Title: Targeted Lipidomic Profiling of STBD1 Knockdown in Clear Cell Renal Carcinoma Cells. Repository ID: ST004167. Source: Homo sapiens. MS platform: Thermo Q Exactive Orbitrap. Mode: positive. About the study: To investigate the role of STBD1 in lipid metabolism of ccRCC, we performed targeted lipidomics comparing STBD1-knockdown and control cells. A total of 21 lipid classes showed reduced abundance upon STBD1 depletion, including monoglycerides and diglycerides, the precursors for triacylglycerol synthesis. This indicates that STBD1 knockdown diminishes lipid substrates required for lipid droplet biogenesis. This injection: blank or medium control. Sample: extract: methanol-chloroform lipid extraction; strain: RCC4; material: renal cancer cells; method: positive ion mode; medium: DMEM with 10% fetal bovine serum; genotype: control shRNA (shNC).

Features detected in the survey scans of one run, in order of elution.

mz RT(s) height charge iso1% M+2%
1461.070 496 9.6e4 - - -
510.488 498 4.0e5 - - -
606.543 498 1.8e5 - - -
790.607 498 1.6e5 1 50 -
757.584 498 1.1e5 2 75 -
286.237 498 9.1e4 - - -
282.279 498 8.8e4 - - -
491.443 498 7.1e4 - - -
223.169 498 6.8e4 - - -
256.263 498 6.1e4 - - -
519.139 500 4.5e5 - - -
1486.084 500 3.2e5 1 67 42
789.560 500 2.6e5 - - -
732.486 500 2.4e5 1 44 -
503.108 500 1.5e5 - - -
521.140 500 1.3e5 - - -
281.051 500 9.9e4 - - -
812.494 501 3.4e5 1 51 44
755.038 501 2.7e5 - - -
839.514 501 2.2e5 1 51 -
731.552 501 2.1e5 - - -
551.504 501 1.2e5 - - -
890.511 501 1.2e5 1 66 -
816.507 501 1.0e5 - - -
711.518 501 1.0e5 - - -
1465.104 501 8.9e4 - - -
806.492 501 8.4e4 - - -
253.216 501 6.5e4 - - -
739.600 503 4.1e5 1 53 15
784.512 503 1.5e5 1 51 -
678.543 503 1.0e5 - - -
239.149 503 5.8e4 - - -
350.267 503 3.4e4 - - -
607.391 504 2.7e5 - - -
785.578 504 2.5e5 - - -
872.539 504 1.7e5 - - -
820.526 504 1.5e5 - - -
694.496 504 1.3e5 - - -
885.619 504 7.8e4 - - -
1120.810 504 7.0e4 - - -
235.205 504 6.5e4 - - -
338.092 504 4.9e4 - - -
673.543 506 5.5e5 1 48 -
708.512 506 2.7e5 - - -
766.477 506 2.3e5 1 49 -
796.586 506 1.9e5 1 45 -
768.045 506 1.8e5 - - -
707.853 506 1.6e5 - - -
779.544 506 1.4e5 - - -
438.379 506 1.3e5 - - -
1512.101 506 1.3e5 1 121 70
581.493 506 1.2e5 - - -
793.053 506 1.1e5 - - -
708.807 506 1.1e5 - - -
757.513 506 1.0e5 - - -
815.576 506 9.9e4 - - -
816.623 506 9.7e4 - - -
1563.118 506 8.8e4 - - -
271.226 506 7.6e4 - - -
314.269 506 6.9e4 - - -
540.448 506 6.8e4 - - -
283.190 506 5.3e4 - - -
812.552 508 3.6e5 - - -
898.555 508 1.4e5 - - -
1490.115 508 1.4e5 1 115 -
664.491 508 1.3e5 - - -
846.542 508 1.3e5 - - -
570.458 508 1.2e5 - - -
416.215 508 8.0e4 - - -
614.484 508 7.4e4 - - -
269.247 508 4.8e4 - - -
838.559 509 6.1e5 1 51 -
1530.135 509 3.1e5 1 96 -
526.431 509 1.2e5 - - -
745.613 509 1.0e5 - - -
1540.127 509 9.2e4 - - -
653.551 509 5.0e4 - - -
318.300 509 4.2e4 - - -
249.185 509 3.8e4 - - -
886.623 510 4.7e5 1 55 -
742.575 510 3.5e5 1 31 -
641.656 510 2.4e5 - - -
758.498 510 1.5e5 1 56 -
801.693 510 1.3e5 - - -
556.442 510 8.8e4 - - -
860.542 510 7.4e4 - - -
241.179 510 6.6e4 - - -
228.105 510 6.4e4 - - -
226.180 510 4.9e4 - - -
394.353 510 4.6e4 - - -
246.242 510 4.3e4 - - -
856.583 512 5.6e5 1 55 -
492.550 512 1.9e5 - - -
556.531 512 1.3e5 - - -
228.196 512 4.5e4 - - -
872.546 512 4.3e4 - - -
743.545 514 3.1e5 - - -
795.560 514 3.0e5 - - -
813.555 514 1.6e5 - - -
916.527 514 1.0e5 - - -
228.232 514 4.3e4 - - -
279.159 514 3.1e4 - - -
796.527 515 4.8e5 1 63 24
1538.114 515 1.3e5 1 112 -
840.510 515 1.1e5 1 52 -
736.586 515 9.6e4 - - -
437.194 515 4.7e4 - - -
215.128 515 3.9e4 - - -
924.571 515 3.6e4 - - -
810.528 517 2.0e5 1 42 -
865.530 517 1.9e5 - - -
404.588 517 1.4e5 - - -
712.489 517 1.4e5 - - -
781.053 517 1.1e5 - - -
288.922 517 9.5e4 - - -
746.509 517 7.8e4 - - -
405.238 517 7.8e4 - - -
760.236 517 7.0e4 - - -
293.211 517 6.6e4 - - -
549.489 517 5.4e4 - - -
265.216 517 4.2e4 - - -
610.185 517 3.8e4 - - -
911.562 518 4.6e5 1 41 17
562.518 518 3.3e5 1 57 -
933.546 518 2.0e5 1 45 -
584.543 518 1.0e5 - - -
882.598 518 6.9e4 - - -
698.511 518 6.5e4 - - -
873.549 518 4.7e4 - - -
454.232 518 4.5e4 - - -
209.153 518 4.1e4 - - -
474.285 518 3.0e4 - - -
906.607 520 4.8e5 1 49 -
889.580 520 4.6e5 1 53 -
816.588 520 2.1e5 1 51 -
591.535 520 1.7e5 1 49 -
838.513 520 1.7e5 - - -
1078.654 520 1.0e5 1 75 -
1565.130 520 5.4e4 - - -
407.333 520 5.3e4 - - -
502.317 520 5.0e4 - - -
942.542 520 4.8e4 - - -
868.588 520 4.0e4 - - -
252.203 520 3.4e4 - - -
275.277 520 3.1e4 - - -
250.178 520 3.0e4 - - -
822.542 522 3.5e5 1 45 -
842.629 522 1.4e5 1 44 -
891.545 522 1.3e5 - - -
794.061 522 1.3e5 - - -
617.551 522 1.2e5 - - -
518.567 522 9.7e4 - - -
749.574 522 9.1e4 - - -
864.610 522 8.8e4 - - -
708.264 522 8.7e4 - - -
656.619 522 7.5e4 - - -
821.589 522 7.3e4 - - -
556.122 522 7.2e4 - - -
726.589 522 3.8e4 - - -
395.906 522 3.5e4 - - -
874.555 523 4.6e5 1 55 -
717.590 523 4.2e5 1 49 -
738.505 523 3.2e5 1 35 -
643.293 523 3.0e5 - - -
341.305 523 2.8e5 - - -
739.572 523 2.1e5 1 45 -
718.530 523 1.8e5 - - -
417.159 523 1.7e5 - - -
864.526 523 1.5e5 - - -
760.487 523 1.4e5 - - -
866.530 523 1.1e5 1 40 -
789.803 523 9.6e4 - - -
226.951 523 5.2e4 - - -
206.190 523 4.1e4 - - -
227.200 523 3.2e4 - - -
350.266 523 3.0e4 - - -
712.525 525 3.6e5 1 34 -
788.516 525 3.4e5 - - -
512.504 525 2.8e5 - - -
811.503 525 8.6e4 - - -
819.070 525 7.0e4 - - -
738.539 525 6.7e4 - - -
799.545 525 6.1e4 - - -
943.548 525 4.1e4 - - -
792.555 526 3.5e5 1 79 -
781.644 526 2.0e5 - - -
519.463 526 1.2e5 - - -
833.553 528 4.1e5 - - -
1151.395 530 3.3e5 - - -
1559.177 530 2.6e5 1 72 -
771.511 531 4.1e5 - - -
1149.385 531 2.5e5 - - -
1186.395 531 2.4e5 - - -
1522.165 531 2.1e5 - - -
845.590 531 2.0e5 - - -
1563.206 531 1.9e5 - - -
780.587 531 1.6e5 - - -
1305.131 533 3.4e5 - - -
860.618 533 3.0e5 1 64 -
339.289 533 2.9e5 - - -
